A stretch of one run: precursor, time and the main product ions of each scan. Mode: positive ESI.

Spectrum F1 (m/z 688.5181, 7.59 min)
mass_to_charge = [89.062,133.087,133.105,136.119,177.112,221.136,265.180,295.244,313.252,315.253,338.276,339.273,339.294,340.291,388.286,389.293,390.307,391.316,495.265,495.287,503.303,551.337,607.398,653.469,653.532,653.562,663.456,671.551,686.354,688.525]
h = [1,4,1,1,3,2,2,1,1,1,3,1,3,6,1,3,3,5,4,1,16,5,5,2,4,2,5,19,2,100]

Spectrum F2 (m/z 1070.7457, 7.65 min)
mass_to_charge = [551.324,607.393,663.454,680.482]
h = [2,10,100,28]

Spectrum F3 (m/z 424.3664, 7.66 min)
mass_to_charge = [59.063,71.088,88.109,89.054,89.061,100.115,102.132,133.086,177.119,208.172,210.141,239.148,295.110,295.222,325.289,337.197,407.339,424.361]
h = [1,4,5,2,10,2,2,11,10,2,2,73,4,3,5,9,46,100]

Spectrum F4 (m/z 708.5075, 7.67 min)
mass_to_charge = [88.114,439.205,495.266,551.328,567.563,607.389,663.451,667.244,708.506]
h = [2,3,12,14,3,23,55,3,100]

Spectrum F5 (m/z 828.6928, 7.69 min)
mass_to_charge = [184.073,185.078,309.281,630.608,645.482,645.506,648.605,648.632,666.636,762.567,768.516,769.471,769.495,769.552,770.605,776.579,785.534,810.662,819.675,820.691,821.646,821.682,826.027]
h = [100,6,5,5,6,6,6,17,60,9,22,6,9,10,6,6,19,17,5,13,25,14,9]

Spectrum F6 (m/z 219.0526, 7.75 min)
mass_to_charge = [54.987,98.976,158.997,159.032]
h = [6,100,12,39]

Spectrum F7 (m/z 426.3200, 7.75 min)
mass_to_charge = [88.113,100.111,118.919,136.926,162.948,166.062,184.074,222.017,264.270,404.313,404.335,411.310,417.311,426.319]
h = [1,1,2,1,15,1,3,6,10,1,2,1,14,100]

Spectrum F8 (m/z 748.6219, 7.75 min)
mass_to_charge = [184.072,607.566,748.616]
h = [18,33,100]

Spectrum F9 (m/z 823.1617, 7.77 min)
mass_to_charge = [146.981,184.073,526.343,626.585,627.571,627.592,652.592,653.601,750.573,750.603,751.581,763.552,776.594,777.600,809.645,810.591,810.662,811.614,823.154]
h = [3,21,2,11,3,5,10,5,21,4,20,2,30,17,100,8,91,4,58]

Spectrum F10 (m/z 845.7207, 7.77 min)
mass_to_charge = [184.072,758.562,786.564,787.592,787.666,845.713]
h = [16,6,3,11,100,37]

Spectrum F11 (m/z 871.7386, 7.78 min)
mass_to_charge = [184.072,813.682,871.736]
h = [17,100,18]

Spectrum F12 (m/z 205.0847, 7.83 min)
mass_to_charge = [67.055,84.002,84.995,85.944,93.068,103.007,110.951,118.083,122.941,123.053,127.955,128.958,135.087,145.002,145.053,145.106,145.133,149.053,159.115,163.060,163.094,163.962,169.966,169.978,170.089,170.968,186.989,187.126,187.995,188.096,188.142]
h = [5,3,57,8,9,46,8,56,10,16,28,32,3,4,100,25,7,11,13,8,23,60,19,20,15,68,32,4,71,16,8]

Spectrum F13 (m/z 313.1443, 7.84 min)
mass_to_charge = [65.039,88.114,91.055,121.029,149.023,205.085,212.140,226.157,239.066,296.166,296.199,313.142]
h = [2,3,81,4,100,34,2,3,5,3,6,52]

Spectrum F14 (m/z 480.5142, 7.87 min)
mass_to_charge = [88.113,89.116,256.263,284.294,420.205,420.320,445.362,480.512]
h = [17,7,2,1,1,3,1,100]

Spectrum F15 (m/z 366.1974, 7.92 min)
mass_to_charge = [84.088,88.112,127.089,181.059,198.124,201.046,203.047,223.107,267.149,279.094,283.144,349.172,349.302,366.194]
h = [3,42,7,4,3,10,3,3,4,100,5,3,5,28]

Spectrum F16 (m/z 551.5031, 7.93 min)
mass_to_charge = [81.067,239.239,256.266,268.264,284.295,296.302,495.286,506.534,522.527,551.503]
h = [1,1,18,1,22,2,1,1,1,100]

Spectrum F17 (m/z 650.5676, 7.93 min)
mass_to_charge = [59.066,88.114,100.112,177.071,256.269,260.140,264.264,284.295,284.315,327.287,337.272,339.289,351.287,353.306,413.265,551.553,551.576,562.397,563.406,615.535,615.591,632.639,633.535]
h = [2,12,5,5,10,2,4,6,4,8,31,32,6,41,3,30,9,18,53,100,4,17,54]

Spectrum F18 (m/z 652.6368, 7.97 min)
mass_to_charge = [59.062,88.113,102.130,250.270,261.121,264.263,265.243,297.279,300.290,311.295,318.300,337.273,339.285,341.304,353.274,355.284,355.322,379.267,553.539,553.558,564.415,575.478,575.506,617.518,617.552,634.609,635.403,635.571,635.613,652.629]
h = [4,2,3,1,2,1,1,2,4,2,1,12,1,1,3,5,4,1,1,1,1,1,2,1,16,18,2,1,2,100]

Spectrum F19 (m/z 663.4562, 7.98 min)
mass_to_charge = [59.063,102.125,203.177,205.200,272.254,287.243,289.242,290.256,327.063,338.279,339.285,340.293,341.304,342.307,361.274,362.275,383.151,393.307,439.199,495.263,551.327,562.405,576.422,607.390,628.532,628.574,646.559,663.451]
h = [1,2,2,1,1,1,2,1,2,1,10,11,6,8,2,2,1,1,8,33,33,4,5,38,12,1,9,100]

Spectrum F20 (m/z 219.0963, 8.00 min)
mass_to_charge = [54.989,98.976,158.997,159.034,203.145]
h = [5,100,12,28,4]

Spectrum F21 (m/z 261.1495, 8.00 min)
mass_to_charge = [98.976,99.979,118.076,139.999,141.007,141.039,141.049,159.001,159.031,159.996,160.034,178.060,201.021,201.061,201.100]
h = [100,38,11,35,30,20,12,46,25,6,42,4,9,19,80]

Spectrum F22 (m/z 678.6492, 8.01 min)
mass_to_charge = [59.064,88.113,133.098,291.228,580.523,580.546,601.415,602.580,643.629,660.580,660.636,661.405,661.456,661.516,678.646]
h = [16,10,1,6,2,4,2,4,2,6,23,14,8,6,100]

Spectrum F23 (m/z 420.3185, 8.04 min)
mass_to_charge = [57.077,71.087,88.113,88.121,104.110,118.918,149.025,150.026,162.946,166.055,171.145,184.068,211.926,222.015,264.267,264.282,266.970,281.009,284.986,288.196,309.051,312.997,313.015,325.041,337.187,355.079,367.341,385.140,385.352,392.316,392.329,403.151,403.320,411.316,411.345,420.320]
h = [1,2,1,1,2,2,4,2,14,1,2,2,1,4,5,1,2,1,3,5,1,2,2,11,2,2,5,1,1,5,1,5,3,24,2,100]

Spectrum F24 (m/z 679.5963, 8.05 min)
mass_to_charge = [59.063,88.113,379.282,381.293,679.599]
h = [25,1,1,1,100]

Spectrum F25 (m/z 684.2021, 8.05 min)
mass_to_charge = [73.048,147.065,207.032,221.083,266.998,281.050,295.103,324.987,341.019,355.069,400.985,415.040,429.089,445.121,475.005,489.053,684.202]
h = [1,2,4,7,4,5,2,1,25,17,3,1,40,1,1,1,100]

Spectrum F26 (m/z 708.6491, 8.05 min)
mass_to_charge = [88.113,89.064,89.113,100.113,179.011,191.105,268.269,277.209,383.143,409.322,413.273,439.218,495.282,509.284,551.327,551.357,593.516,602.583,603.586,607.384,621.594,629.550,663.448,691.462,691.495,708.648]
h = [57,2,3,2,2,4,3,4,1,6,11,4,6,1,13,4,1,1,3,28,3,1,54,16,2,100]

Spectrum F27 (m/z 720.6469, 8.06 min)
mass_to_charge = [83.086,100.112,184.075,296.298,321.206,322.212,369.354,579.535,585.561,603.588,621.583,621.633,629.629,660.497,720.647]
h = [3,19,7,2,4,4,8,100,3,8,3,3,4,7,69]

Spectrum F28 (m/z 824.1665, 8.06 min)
mass_to_charge = [640.601,641.601,764.593,765.596,824.165]
h = [66,11,100,26,23]

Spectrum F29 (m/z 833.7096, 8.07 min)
mass_to_charge = [184.073,650.527,650.576,650.632,651.649,652.650,653.653,669.653,669.682,670.657,671.665,774.510,774.579,774.620,774.658,833.705]
h = [14,3,1,2,1,1,2,1,1,2,7,5,3,2,1,100]

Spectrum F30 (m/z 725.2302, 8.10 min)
mass_to_charge = [59.064,88.116,334.185,335.127,369.339,413.257,413.270,496.267,542.503,552.302,643.522,643.559,665.447,666.470,666.496,725.226]
h = [13,3,1,25,1,6,12,2,2,3,32,5,2,6,7,100]

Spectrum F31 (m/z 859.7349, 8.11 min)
mass_to_charge = [184.073,676.538,758.599,772.589,801.602,801.682,823.662,824.660]
h = [18,2,4,3,2,100,5,3]

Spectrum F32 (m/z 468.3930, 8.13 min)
mass_to_charge = [89.061,133.086,177.114,195.126,239.152,283.175,451.359,451.414,451.447,468.391]
h = [7,8,5,1,4,53,20,1,1,100]

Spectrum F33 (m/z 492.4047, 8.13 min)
mass_to_charge = [102.129,107.049,149.060,167.068,363.172,419.235,419.355,475.299,475.417,492.405]
h = [100,5,7,4,4,3,14,3,11,64]

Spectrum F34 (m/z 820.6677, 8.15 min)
mass_to_charge = [184.071,429.236,429.263,430.247,533.379,635.376,637.522,637.626,743.641,760.584,761.452,761.522,761.618,761.642,762.589,762.612,777.565,802.671,802.712,803.699,805.550,815.693,816.676,817.698,818.133,820.661]
h = [4,1,1,2,1,1,1,1,1,1,2,2,3,1,6,4,1,1,1,1,1,1,1,1,1,100]

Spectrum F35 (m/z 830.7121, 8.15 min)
mass_to_charge = [125.001,164.008,184.073,185.075,186.078,265.270,282.283,300.287,309.281,318.293,491.259,632.628,640.584,647.502,649.639,650.641,654.620,667.593,668.652,689.580,764.586,770.609,771.490,771.513,772.559,772.626,778.619,787.555,795.648,812.686,823.664,824.678]
h = [2,4,53,6,3,3,5,2,2,3,4,7,3,4,3,41,5,2,100,11,6,2,5,5,2,2,7,50,5,14,33,8]

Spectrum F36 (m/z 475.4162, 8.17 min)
mass_to_charge = [57.071,107.049,121.067,149.059,163.111,167.069,205.122,251.047,363.171,415.265,419.240,419.351,475.414]
h = [2,52,4,60,15,24,5,2,6,6,3,100,68]

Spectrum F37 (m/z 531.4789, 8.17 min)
mass_to_charge = [107.049,149.059,163.111,167.070,205.123,219.165,418.031,419.351,475.411]
h = [25,42,7,16,7,5,2,87,100]

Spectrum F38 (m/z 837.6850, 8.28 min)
mass_to_charge = [654.614,778.606,835.006,837.678]
h = [10,21,1,100]

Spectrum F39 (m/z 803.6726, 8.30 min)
mass_to_charge = [184.073,185.077,413.266,803.682]
h = [17,3,35,100]

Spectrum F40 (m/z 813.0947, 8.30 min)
mass_to_charge = [184.073,252.269,264.268,282.282,602.620,614.626,616.644,632.634,650.640,671.639,794.685,795.688,810.610]
h = [6,3,37,2,3,14,2,43,7,2,100,4,2]

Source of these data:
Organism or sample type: Rattus norvegicus
Run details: method: RP LC-QTOF; material: plasma; sex: Male; time: 14 week of age; strain: low capacity runner (LCR); treatment: untrained control
Project: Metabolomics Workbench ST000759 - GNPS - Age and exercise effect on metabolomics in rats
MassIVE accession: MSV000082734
